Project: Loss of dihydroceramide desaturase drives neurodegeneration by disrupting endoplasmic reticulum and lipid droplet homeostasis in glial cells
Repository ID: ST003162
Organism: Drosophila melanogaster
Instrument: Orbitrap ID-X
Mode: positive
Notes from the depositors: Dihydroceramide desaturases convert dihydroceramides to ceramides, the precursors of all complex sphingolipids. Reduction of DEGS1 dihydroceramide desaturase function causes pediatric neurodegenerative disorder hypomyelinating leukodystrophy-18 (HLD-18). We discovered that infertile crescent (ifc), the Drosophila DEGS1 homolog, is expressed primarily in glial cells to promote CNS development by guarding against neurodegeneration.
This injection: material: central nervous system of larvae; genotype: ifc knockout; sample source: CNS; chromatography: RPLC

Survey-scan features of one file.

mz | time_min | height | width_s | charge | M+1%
448.291 | 10.16 | 6.5e4 | 6 | 1 | 21
814.773 | 10.17 | 5.3e4 | 183 | - | -
552.382 | 10.18 | 1.1e5 | 6 | 2 | 69
1256.903 | 10.20 | 3.0e4 | 5 | - | -
637.468 | 10.22 | 1.2e5 | 7 | 2 | 73
368.425 | 10.29 | 4.7e4 | 23 | - | -
632.492 | 10.29 | 3.2e4 | 5 | 1 | 39
1212.876 | 10.29 | 3.1e4 | 8 | 1 | 69
615.455 | 10.32 | 1.4e5 | 6 | 2 | 66
530.369 | 10.37 | 5.6e4 | 5 | 2 | 57
271.917 | 10.37 | 5.2e4 | 3 | - | -
578.873 | 10.37 | 3.7e4 | 11 | - | -
1070.734 | 10.37 | 3.0e4 | 4 | 1 | 82
593.944 | 10.38 | 8.2e4 | 7 | - | -
593.442 | 10.41 | 1.1e5 | 7 | 1 | 30
1168.850 | 10.41 | 4.1e4 | 7 | 1 | 62
349.998 | 10.45 | 3.2e4 | 5 | - | -
571.429 | 10.48 | 1.2e5 | 7 | 2 | 64
1124.823 | 10.48 | 4.7e4 | 6 | - | -
1125.827 | 10.52 | 3.8e4 | 6 | - | -
998.677 | 10.54 | 1.9e5 | 6 | - | -
1000.684 | 10.54 | 4.7e4 | 6 | - | -
273.955 | 10.54 | 3.2e4 | 205 | - | -
999.680 | 10.56 | 1.2e5 | 6 | - | -
202.925 | 10.57 | 4.0e4 | 261 | - | -
549.416 | 10.59 | 1.1e5 | 7 | 2 | 62
1080.797 | 10.59 | 6.8e4 | 6 | 1 | 65
225.207 | 10.63 | 1.4e5 | 14 | - | -
253.239 | 10.63 | 7.9e4 | 11 | 1 | 19
355.070 | 10.67 | 3.1e4 | 6 | 1 | 22
655.206 | 10.68 | 6.1e4 | 6 | 1 | 39
371.101 | 10.68 | 4.9e4 | 6 | 1 | 26
1036.771 | 10.70 | 6.8e4 | 7 | 1 | 65
527.403 | 10.70 | 1.1e5 | 6 | 2 | 54
954.651 | 10.75 | 2.0e5 | 5 | 1 | 55
982.682 | 10.75 | 3.0e4 | 5 | 1 | 73
992.745 | 10.81 | 8.2e4 | 7 | 1 | 59
505.390 | 10.81 | 8.0e4 | 7 | 2 | 59
723.588 | 10.91 | 1.1e5 | 9 | 1 | 48
483.377 | 10.91 | 4.6e4 | 6 | - | -
948.719 | 10.91 | 1.0e5 | 6 | 1 | 54
362.298 | 10.91 | 4.9e4 | 9 | 2 | 54
910.625 | 10.95 | 1.5e5 | 6 | 1 | 57
904.693 | 11.02 | 1.2e5 | 7 | 1 | 50
255.945 | 11.12 | 1.2e5 | 231 | - | -
860.667 | 11.16 | 1.2e5 | 6 | 1 | 56
866.599 | 11.19 | 1.0e5 | 6 | 1 | 55
253.239 | 11.20 | 4.2e4 | 13 | 1 | 17
816.641 | 11.28 | 1.2e5 | 6 | 1 | 47
225.207 | 11.30 | 6.9e4 | 17 | - | -
781.484 | 11.33 | 5.0e4 | 6 | - | -
780.481 | 11.38 | 1.0e5 | 7 | - | -
773.618 | 11.40 | 3.9e4 | 7 | 1 | 27
772.614 | 11.42 | 8.2e4 | 7 | - | -
822.572 | 11.43 | 6.7e4 | 7 | 1 | 51
644.510 | 11.47 | 3.0e4 | 5 | - | -
588.447 | 11.49 | 1.8e5 | 5 | 1 | 39
658.525 | 11.49 | 1.6e5 | 6 | 1 | 42
672.541 | 11.49 | 1.0e5 | 5 | 1 | 40
593.402 | 11.49 | 5.9e4 | 5 | 1 | 32
654.774 | 11.49 | 5.5e4 | 198 | - | -
456.828 | 11.50 | 6.6e4 | 233 | - | -
568.427 | 11.50 | 5.9e4 | 6 | - | -
990.736 | 11.50 | 3.4e4 | 113 | - | -
728.588 | 11.55 | 7.6e4 | 7 | 1 | 51
950.635 | 11.66 | 1.0e5 | 5 | 1 | 66
512.467 | 11.66 | 3.4e4 | 6 | - | -
852.721 | 11.66 | 3.1e4 | 96 | - | -
282.906 | 11.67 | 5.5e4 | 236 | - | -
978.666 | 11.67 | 5.2e4 | 5 | 1 | 78
568.192 | 11.70 | 1.0e5 | 6 | 1 | 42
684.562 | 11.70 | 6.1e4 | 6 | 1 | 41
778.546 | 11.70 | 4.1e4 | 9 | - | -
568.427 | 11.71 | 4.2e4 | 7 | 1 | 50
788.552 | 11.78 | 1.4e5 | 6 | 1 | 51
858.630 | 11.78 | 6.3e4 | 7 | - | -
872.645 | 11.78 | 3.7e4 | 6 | 1 | 58
817.586 | 11.79 | 4.9e4 | 7 | 1 | 35
859.633 | 11.81 | 3.2e4 | 7 | - | -
793.507 | 11.81 | 3.2e4 | 6 | 1 | 59
816.583 | 11.82 | 1.0e5 | 6 | - | -
723.588 | 11.82 | 8.7e4 | 7 | - | -
584.452 | 11.82 | 5.5e4 | 6 | 1 | 43
277.927 | 11.82 | 5.2e4 | 237 | - | -
830.738 | 11.82 | 4.0e4 | 177 | - | -
638.809 | 11.84 | 9.2e4 | 221 | - | -
434.846 | 11.85 | 1.2e5 | 229 | - | -
724.592 | 11.85 | 3.8e4 | 8 | 1 | 30
640.536 | 11.86 | 6.2e4 | 6 | 1 | 35
832.505 | 11.93 | 3.8e4 | 9 | - | -
848.528 | 11.93 | 2.0e5 | 5 | 1 | 41
665.348 | 11.93 | 8.8e4 | 5 | 1 | 40
679.364 | 11.93 | 6.1e4 | 5 | 1 | 41
643.293 | 11.93 | 6.0e4 | 5 | 1 | 40
853.484 | 11.93 | 4.8e4 | 5 | 1 | 33
571.472 | 11.93 | 4.0e4 | 6 | 1 | 33
731.395 | 11.93 | 3.9e4 | 5 | 1 | 42
831.502 | 11.93 | 3.8e4 | 5 | - | -
596.510 | 12.02 | 3.6e4 | 6 | 1 | 37
1016.688 | 12.05 | 3.7e4 | 6 | 1 | 58
